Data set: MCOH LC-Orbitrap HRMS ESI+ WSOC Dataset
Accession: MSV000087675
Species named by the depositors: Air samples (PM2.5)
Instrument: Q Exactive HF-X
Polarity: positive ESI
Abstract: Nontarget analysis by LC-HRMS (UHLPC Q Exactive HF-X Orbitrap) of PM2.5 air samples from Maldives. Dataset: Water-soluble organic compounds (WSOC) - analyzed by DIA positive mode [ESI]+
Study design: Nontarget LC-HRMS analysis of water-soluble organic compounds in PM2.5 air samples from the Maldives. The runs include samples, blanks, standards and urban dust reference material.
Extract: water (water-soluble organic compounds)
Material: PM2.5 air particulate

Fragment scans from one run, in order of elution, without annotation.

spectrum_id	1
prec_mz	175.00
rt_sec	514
97.068 <100>
114.055 <71>
83.093 <39>
55.055 <32>
91.059 <32>
95.053 <31>
79.059 <31>
93.074 <31>
89.077 <29>
102.094 <29>
67.054 <27>
81.077 <27>
65.039 <26>
70.029 <26>
107.087 <23>
72.044 <22>
59.049 <22>
63.929 <18>
53.039 <18>
51.023 <18>
148.087 <18>
134.096 <17>
95.090 <16>
135.080 <16>
109.065 <15>
105.071 <15>
55.018 <14>
71.049 <13>
77.041 <13>
107.050 <12>
114.091 <12>
73.076 <12>
62.929 <12>
65.926 <12>
138.993 <11>
123.080 <11>

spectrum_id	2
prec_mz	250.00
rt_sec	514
59.061 <100>
114.055 <26>
91.059 <23>
95.053 <16>
65.039 <15>
53.039 <12>
79.059 <12>
115.054 <11>
70.029 <10>
97.068 <9>
77.041 <9>
93.074 <9>
87.050 <8>
135.080 <8>
111.080 <8>
105.046 <8>
67.054 <7>
81.077 <7>
163.075 <7>
99.047 <7>
55.055 <7>
55.018 <7>
121.065 <6>
105.071 <6>
113.060 <6>
128.062 <6>
89.066 <6>
109.065 <6>
196.170 <5>
119.086 <5>
95.090 <5>
51.023 <5>
107.087 <5>
89.045 <5>
111.044 <5>
123.080 <4>

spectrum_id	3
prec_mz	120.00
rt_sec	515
60.045 <100>
110.060 <56>
55.055 <33>
79.059 <33>
91.059 <31>
67.054 <26>
58.065 <25>
65.039 <18>
59.073 <18>
81.077 <18>
95.053 <18>
71.049 <18>
118.086 <16>
80.054 <16>
53.039 <16>
109.052 <15>
69.070 <15>
114.091 <15>
100.079 <13>
82.073 <13>
96.049 <12>
55.018 <12>
105.071 <12>
63.929 <9>
62.929 <9>
67.042 <9>
112.039 <8>
105.046 <8>
51.023 <8>
96.085 <8>
58.029 <7>
53.003 <7>
50.015 <7>
97.068 <7>
93.074 <7>
108.046 <7>

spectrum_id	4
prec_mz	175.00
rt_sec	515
97.068 <100>
114.055 <64>
83.093 <43>
102.094 <37>
55.055 <37>
95.053 <34>
91.059 <33>
79.059 <31>
81.077 <30>
65.039 <29>
67.054 <28>
93.074 <28>
89.077 <27>
107.087 <25>
59.049 <22>
70.029 <22>
72.044 <21>
138.993 <21>
148.087 <21>
134.096 <20>
51.023 <19>
63.929 <19>
95.090 <18>
53.039 <18>
105.071 <17>
109.065 <17>
71.049 <17>
135.080 <16>
55.018 <15>
62.929 <15>
73.076 <13>
77.041 <13>
123.080 <13>
65.926 <12>
69.070 <12>
100.115 <12>

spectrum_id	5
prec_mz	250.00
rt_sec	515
59.061 <100>
91.059 <24>
114.055 <22>
95.053 <17>
65.039 <17>
79.059 <13>
53.039 <13>
115.054 <11>
97.068 <10>
77.041 <9>
93.074 <9>
111.080 <9>
105.046 <9>
67.054 <8>
70.029 <8>
87.050 <7>
135.080 <7>
55.055 <7>
55.018 <7>
99.047 <6>
121.065 <6>
163.075 <6>
81.077 <6>
105.071 <6>
128.062 <6>
109.065 <6>
51.023 <5>
89.066 <5>
107.087 <5>
113.060 <5>
95.090 <5>
196.170 <5>
89.045 <5>
119.086 <5>
103.057 <5>
83.057 <5>

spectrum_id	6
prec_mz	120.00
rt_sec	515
60.045 <100>
110.060 <52>
55.055 <36>
79.059 <35>
91.059 <31>
58.065 <29>
67.054 <27>
65.039 <20>
114.091 <20>
59.073 <20>
95.053 <19>
71.049 <19>
81.077 <19>
80.054 <18>
69.070 <17>
53.039 <16>
109.052 <16>
100.079 <15>
118.086 <14>
96.049 <13>
82.073 <13>
105.071 <13>
55.018 <12>
50.015 <11>
63.929 <10>
105.046 <10>
62.929 <10>
67.042 <9>
51.023 <9>
112.039 <9>
53.003 <9>
96.085 <9>
97.068 <8>
58.029 <8>
95.090 <8>
56.050 <7>

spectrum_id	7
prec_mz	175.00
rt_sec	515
97.068 <100>
114.055 <52>
83.093 <42>
55.055 <38>
102.094 <37>
91.059 <33>
95.053 <32>
79.059 <31>
81.077 <29>
93.074 <28>
67.054 <27>
65.039 <26>
107.087 <24>
89.077 <23>
72.044 <23>
53.039 <21>
63.929 <20>
70.029 <20>
134.096 <19>
59.049 <19>
109.065 <19>
148.087 <18>
95.090 <18>
105.071 <18>
51.023 <17>
71.049 <16>
55.018 <15>
138.993 <15>
73.076 <14>
62.929 <14>
77.041 <13>
111.044 <13>
135.080 <12>
69.070 <12>
136.076 <12>
99.047 <12>

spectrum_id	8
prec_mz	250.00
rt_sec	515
59.061 <100>
91.059 <25>
114.055 <21>
65.039 <19>
95.053 <18>
79.059 <14>
53.039 <13>
115.054 <12>
97.068 <10>
77.041 <9>
111.080 <9>
105.046 <9>
93.074 <9>
67.054 <8>
55.055 <8>
55.018 <8>
135.080 <8>
99.047 <8>
70.029 <8>
87.050 <7>
81.077 <7>
128.062 <7>
163.075 <7>
109.065 <7>
51.023 <6>
105.071 <6>
113.060 <6>
119.086 <6>
121.065 <6>
95.090 <6>
89.045 <5>
111.044 <5>
166.086 <5>
103.057 <5>
196.170 <5>
83.057 <5>

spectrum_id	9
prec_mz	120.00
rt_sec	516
60.045 <100>
110.060 <52>
55.055 <35>
79.059 <35>
91.059 <28>
58.065 <27>
67.054 <27>
114.091 <23>
59.073 <20>
95.053 <19>
69.070 <19>
65.039 <18>
80.054 <17>
81.077 <17>
71.049 <17>
109.052 <16>
53.039 <16>
118.086 <16>
55.018 <13>
82.073 <13>
100.079 <13>
105.071 <12>
62.929 <12>
96.049 <11>
105.046 <11>
96.085 <11>
51.023 <10>
50.015 <10>
67.042 <10>
112.039 <9>
63.929 <9>
95.090 <8>
53.003 <8>
97.068 <7>
58.029 <7>
56.050 <7>

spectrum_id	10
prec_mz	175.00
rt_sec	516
97.068 <100>
114.055 <49>
83.093 <47>
102.094 <45>
55.055 <42>
95.053 <39>
81.077 <39>
79.059 <35>
72.044 <34>
91.059 <34>
65.039 <31>
67.054 <30>
93.074 <29>
138.993 <24>
107.087 <24>
134.096 <23>
70.029 <22>
63.929 <22>
53.039 <22>
89.077 <21>
95.090 <21>
51.023 <21>
105.071 <20>
59.049 <20>
109.065 <20>
62.929 <20>
148.087 <19>
55.018 <18>
71.049 <16>
73.076 <16>
69.070 <15>
99.047 <15>
123.080 <14>
65.926 <14>
111.044 <14>
77.041 <13>

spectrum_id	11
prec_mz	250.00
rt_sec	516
59.061 <100>
91.059 <24>
95.053 <19>
65.039 <17>
114.055 <17>
79.059 <15>
53.039 <13>
115.054 <13>
111.080 <10>
77.041 <9>
105.046 <9>
67.054 <9>
97.068 <9>
93.074 <9>
99.047 <8>
55.055 <8>
55.018 <8>
81.077 <8>
135.080 <7>
87.050 <7>
70.029 <7>
128.062 <6>
109.065 <6>
121.065 <6>
105.071 <6>
113.060 <6>
51.023 <6>
163.075 <6>
119.085 <6>
166.086 <5>
89.066 <5>
103.057 <5>
89.045 <5>
107.087 <5>
80.054 <5>
123.080 <5>

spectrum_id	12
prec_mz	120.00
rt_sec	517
60.045 <100>
110.060 <48>
55.055 <34>
79.059 <34>
91.059 <29>
58.065 <28>
67.054 <26>
114.091 <25>
65.039 <19>
69.070 <18>
95.053 <18>
81.077 <18>
59.073 <17>
80.054 <17>
71.049 <17>
53.039 <16>
109.052 <15>
100.079 <14>
55.018 <13>
82.073 <13>
118.086 <12>
96.049 <12>
96.085 <11>
105.071 <10>
105.046 <10>
51.023 <10>
63.929 <9>
50.015 <9>
112.039 <9>
97.068 <8>
62.929 <8>
53.003 <8>
58.029 <8>
67.042 <7>
95.090 <7>
108.046 <7>

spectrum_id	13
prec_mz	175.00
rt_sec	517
97.068 <100>
72.044 <63>
114.055 <50>
83.093 <47>
102.094 <45>
55.055 <41>
81.077 <39>
95.053 <39>
79.059 <34>
91.059 <34>
67.054 <30>
65.039 <28>
93.074 <27>
70.029 <26>
134.096 <24>
107.087 <24>
53.039 <22>
63.929 <22>
95.090 <21>
51.023 <20>
105.071 <20>
89.077 <19>
138.993 <19>
62.929 <19>
109.065 <18>
148.087 <18>
59.049 <17>
55.018 <16>
71.049 <16>
73.076 <16>
123.080 <15>
100.115 <15>
114.091 <14>
99.047 <14>
136.076 <14>
111.044 <14>

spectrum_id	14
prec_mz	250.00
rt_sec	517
59.061 <100>
91.059 <25>
95.053 <20>
65.039 <18>
79.059 <16>
53.039 <14>
114.055 <13>
115.054 <13>
111.080 <11>
97.068 <10>
93.074 <10>
77.041 <9>
105.046 <9>
67.054 <9>
81.077 <9>
55.055 <9>
55.018 <8>
99.047 <8>
135.080 <7>
109.065 <7>
121.065 <7>
128.062 <7>
105.071 <7>
113.060 <7>
70.029 <6>
51.023 <6>
163.075 <6>
107.087 <6>
89.045 <6>
119.086 <6>
111.044 <6>
123.080 <6>
83.057 <6>
87.050 <5>
95.090 <5>
103.057 <5>

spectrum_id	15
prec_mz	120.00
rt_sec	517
60.045 <100>
110.060 <50>
79.059 <41>
55.055 <34>
114.091 <33>
91.059 <30>
67.054 <27>
58.065 <26>
69.070 <23>
65.039 <20>
81.077 <20>
80.054 <20>
95.053 <19>
71.049 <18>
59.073 <17>
109.052 <16>
100.079 <16>
53.039 <15>
118.086 <15>
105.071 <14>
55.018 <14>
82.073 <13>
96.049 <12>
50.015 <12>
96.085 <11>
62.929 <11>
105.046 <11>
97.068 <9>
51.023 <9>
67.042 <9>
63.929 <9>
112.039 <9>
95.090 <8>
53.003 <8>
108.046 <7>
58.029 <7>

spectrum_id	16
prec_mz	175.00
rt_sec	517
72.044 <100>
97.068 <89>
114.055 <45>
102.094 <44>
83.093 <43>
81.077 <39>
55.055 <37>
95.053 <35>
70.029 <33>
79.059 <32>
91.059 <29>
65.039 <28>
67.054 <24>
93.074 <24>
134.096 <23>
107.087 <20>
109.065 <20>
95.090 <19>
53.039 <19>
138.993 <19>
148.087 <17>
62.929 <17>
105.071 <17>
63.929 <17>
100.115 <16>
51.023 <16>
89.077 <14>
55.018 <14>
123.080 <14>
73.076 <13>
99.047 <13>
71.049 <13>
59.049 <13>
114.091 <12>
105.046 <12>
136.076 <12>

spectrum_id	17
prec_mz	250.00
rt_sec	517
59.061 <100>
91.059 <24>
95.053 <19>
65.039 <17>
79.059 <15>
53.039 <13>
115.054 <12>
114.055 <12>
111.080 <12>
97.068 <11>
105.046 <10>
67.054 <9>
93.074 <9>
77.041 <9>
99.047 <8>
55.055 <8>
55.018 <8>
81.077 <8>
105.071 <7>
113.060 <7>
128.062 <7>
135.080 <7>
121.065 <7>
109.065 <6>
51.023 <6>
95.090 <6>
87.050 <6>
111.044 <6>
163.075 <6>
100.079 <6>
70.029 <6>
123.080 <6>
107.087 <5>
83.057 <5>
119.086 <5>
166.086 <5>

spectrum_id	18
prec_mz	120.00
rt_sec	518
60.045 <100>
110.060 <48>
79.059 <42>
55.055 <37>
114.091 <36>
58.065 <31>
91.059 <30>
67.054 <28>
69.070 <22>
80.054 <20>
59.073 <20>
81.077 <20>
65.039 <18>
95.053 <18>
53.039 <17>
109.052 <17>
55.018 <14>
71.049 <14>
118.086 <14>
82.073 <13>
96.085 <12>
105.071 <12>
96.049 <12>
100.079 <11>
50.015 <11>
105.046 <10>
97.068 <10>
62.929 <10>
112.039 <9>
67.042 <9>
53.003 <9>
51.023 <9>
63.929 <8>
95.090 <8>
108.046 <7>
56.050 <6>

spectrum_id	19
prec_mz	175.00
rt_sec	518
72.044 <100>
97.068 <55>
114.055 <31>
70.029 <30>
81.077 <27>
102.094 <26>
83.093 <26>
55.055 <25>
79.059 <21>
91.059 <19>
95.053 <19>
65.039 <16>
67.054 <15>
93.074 <14>
134.096 <14>
95.090 <13>
109.065 <12>
62.929 <12>
107.087 <12>
63.929 <11>
105.071 <11>
51.023 <11>
53.039 <10>
100.115 <10>
148.087 <10>
138.993 <9>
71.049 <8>
99.047 <8>
123.080 <8>
55.018 <8>
73.076 <8>
111.044 <8>
136.076 <8>
77.041 <8>
89.077 <7>
59.049 <7>

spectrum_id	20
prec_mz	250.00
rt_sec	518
59.061 <100>
91.059 <26>
95.053 <20>
65.039 <17>
79.059 <16>
115.054 <14>
53.039 <14>
114.055 <11>
111.080 <11>
77.041 <10>
97.068 <10>
105.046 <9>
67.054 <9>
99.047 <9>
93.074 <8>
81.077 <8>
55.018 <8>
55.055 <8>
128.062 <7>
100.079 <7>
105.071 <7>
113.060 <7>
109.065 <7>
51.023 <7>
121.065 <6>
123.080 <6>
95.090 <6>
135.080 <6>
111.044 <6>
163.075 <6>
83.057 <6>
107.087 <6>
119.086 <6>
166.086 <6>
125.060 <5>
89.045 <5>

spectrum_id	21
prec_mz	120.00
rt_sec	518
60.045 <100>
110.060 <47>
79.059 <46>
114.091 <37>
55.055 <35>
91.059 <31>
58.065 <29>
67.054 <29>
69.070 <25>
80.054 <22>
81.077 <20>
59.073 <20>
65.039 <19>
95.053 <18>
109.052 <16>
71.049 <16>
53.039 <16>
118.086 <15>
55.018 <15>
96.085 <13>
100.079 <13>
96.049 <12>
82.073 <11>
105.071 <11>
50.015 <11>
112.039 <10>
62.929 <10>
105.046 <10>
63.929 <10>
51.023 <10>
97.068 <9>
108.046 <9>
67.042 <8>
53.003 <8>
93.074 <8>
95.090 <8>

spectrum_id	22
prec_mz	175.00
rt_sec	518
72.044 <100>
97.068 <33>
114.055 <27>
70.029 <26>
83.093 <18>
102.094 <18>
81.077 <18>
55.055 <16>
95.053 <14>
79.059 <13>
91.059 <13>
65.039 <11>
67.054 <10>
134.096 <10>
95.090 <9>
109.065 <8>
93.074 <8>
63.929 <8>
53.039 <8>
51.023 <7>
105.071 <7>
107.087 <7>
100.115 <7>
138.993 <7>
62.929 <6>
99.047 <6>
123.080 <6>
55.018 <6>
148.087 <6>
73.076 <6>
77.041 <5>
71.049 <5>
105.046 <5>
111.044 <5>
136.076 <5>
114.091 <5>

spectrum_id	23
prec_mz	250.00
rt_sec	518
59.061 <100>
91.059 <26>
95.053 <19>
65.039 <17>
79.059 <15>
53.039 <15>
115.054 <12>
111.080 <11>
114.055 <9>
93.074 <9>
99.047 <9>
67.054 <9>
97.068 <9>
105.046 <9>
77.041 <8>
55.055 <8>
55.018 <8>
81.077 <8>
100.079 <7>
113.060 <7>
128.062 <7>
109.065 <7>
105.071 <6>
51.023 <6>
121.065 <6>
135.080 <6>
95.090 <6>
119.086 <6>
107.087 <6>
123.080 <6>
111.044 <5>
89.045 <5>
163.075 <5>
83.057 <5>
103.057 <5>
87.050 <5>

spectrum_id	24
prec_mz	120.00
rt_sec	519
60.045 <100>
110.060 <47>
79.059 <45>
114.091 <40>
55.055 <37>
91.059 <31>
58.065 <30>
67.054 <28>
69.070 <24>
80.054 <23>
81.077 <20>
59.073 <19>
65.039 <18>
95.053 <18>
53.039 <17>
118.086 <16>
109.052 <16>
71.049 <14>
96.085 <14>
55.018 <14>
100.079 <14>
82.073 <12>
105.071 <11>
96.049 <11>
97.068 <10>
50.015 <10>
105.046 <10>
63.929 <9>
51.023 <9>
62.929 <9>
67.042 <9>
112.039 <9>
58.029 <8>
108.046 <7>
53.003 <7>
95.090 <7>

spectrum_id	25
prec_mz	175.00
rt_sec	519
72.044 <100>
70.029 <26>
97.068 <25>
114.055 <25>
81.077 <16>
102.094 <15>
83.093 <14>
55.055 <12>
95.053 <11>
79.059 <10>
91.059 <9>
65.039 <8>
67.054 <8>
109.065 <7>
100.115 <7>
93.074 <7>
134.096 <7>
138.993 <6>
95.090 <6>
63.929 <6>
53.039 <6>
99.047 <6>
105.071 <6>
107.087 <6>
51.023 <5>
62.929 <5>
148.087 <5>
73.076 <4>
123.080 <4>
71.049 <4>
55.018 <4>
111.044 <4>
77.041 <4>
73.048 <4>
114.091 <4>
136.076 <4>

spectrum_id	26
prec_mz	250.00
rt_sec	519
59.061 <100>
91.059 <28>
95.053 <21>
65.039 <18>
79.059 <16>
115.054 <15>
53.039 <15>
111.080 <12>
77.041 <11>
97.068 <11>
105.046 <11>
99.047 <10>
67.054 <9>
93.074 <9>
100.079 <8>
55.055 <8>
114.055 <8>
128.062 <8>
81.077 <8>
105.071 <8>
109.065 <8>
55.018 <7>
113.060 <7>
121.065 <7>
51.023 <7>
123.080 <7>
135.080 <7>
204.102 <7>
95.090 <7>
125.060 <6>
111.044 <6>
107.087 <6>
119.086 <6>
89.045 <6>
83.057 <6>
103.057 <6>

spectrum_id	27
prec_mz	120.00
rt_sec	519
60.045 <100>
79.059 <46>
110.060 <43>
114.091 <41>
55.055 <37>
91.059 <32>
58.065 <29>
69.070 <28>
67.054 <28>
80.054 <22>
59.073 <19>
81.077 <19>
65.039 <19>
95.053 <18>
53.039 <17>
109.052 <16>
118.086 <16>
96.085 <15>
55.018 <15>
100.079 <13>
105.071 <13>
71.049 <13>
82.073 <12>
97.068 <11>
105.046 <10>
96.049 <10>
51.023 <10>
63.929 <10>
50.015 <9>
53.003 <8>
62.929 <8>
108.046 <8>
112.039 <8>
67.042 <7>
93.074 <7>
95.090 <7>

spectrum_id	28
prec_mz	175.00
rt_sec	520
72.044 <100>
70.029 <24>
114.055 <22>
97.068 <19>
81.077 <12>
83.093 <12>
55.055 <10>
102.094 <10>
79.059 <8>
95.053 <8>
91.059 <7>
65.039 <7>
93.074 <6>
63.929 <6>
67.054 <6>
53.039 <5>
100.115 <5>
134.096 <5>
95.090 <5>
109.065 <5>
99.047 <5>
51.023 <5>
105.071 <4>
107.087 <4>
138.993 <4>
73.076 <4>
55.018 <4>
123.080 <4>
71.049 <4>
148.087 <4>
77.041 <3>
65.926 <3>
62.929 <3>
73.048 <3>
83.057 <3>
119.086 <3>

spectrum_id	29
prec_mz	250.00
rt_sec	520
59.061 <100>
91.059 <29>
95.053 <21>
65.039 <20>
79.059 <16>
53.039 <16>
115.054 <14>
105.046 <11>
111.080 <11>
77.041 <10>
97.068 <10>
67.054 <10>
55.055 <10>
99.047 <9>
93.074 <9>
55.018 <9>
128.062 <8>
81.077 <8>
100.079 <8>
51.023 <7>
109.065 <7>
121.065 <7>
114.055 <7>
105.071 <7>
95.090 <6>
113.060 <6>
123.080 <6>
83.057 <6>
111.044 <6>
89.045 <6>
204.102 <6>
107.087 <6>
103.057 <6>
135.080 <6>
125.060 <6>
119.086 <5>

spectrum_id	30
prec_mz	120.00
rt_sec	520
60.045 <100>
79.059 <47>
114.091 <44>
110.060 <43>
55.055 <38>
69.070 <31>
58.065 <30>
91.059 <29>
67.054 <27>
80.054 <24>
65.039 <20>
81.077 <19>
95.053 <18>
59.073 <17>
109.052 <16>
53.039 <16>
96.085 <15>
118.086 <15>
55.018 <14>
105.071 <13>
71.049 <12>
100.079 <11>
96.049 <11>
105.046 <11>
82.073 <11>
97.068 <10>
50.015 <10>
62.929 <9>
51.023 <9>
70.029 <8>
112.039 <8>
53.003 <8>
69.034 <7>
68.050 <7>
108.045 <7>
58.029 <7>
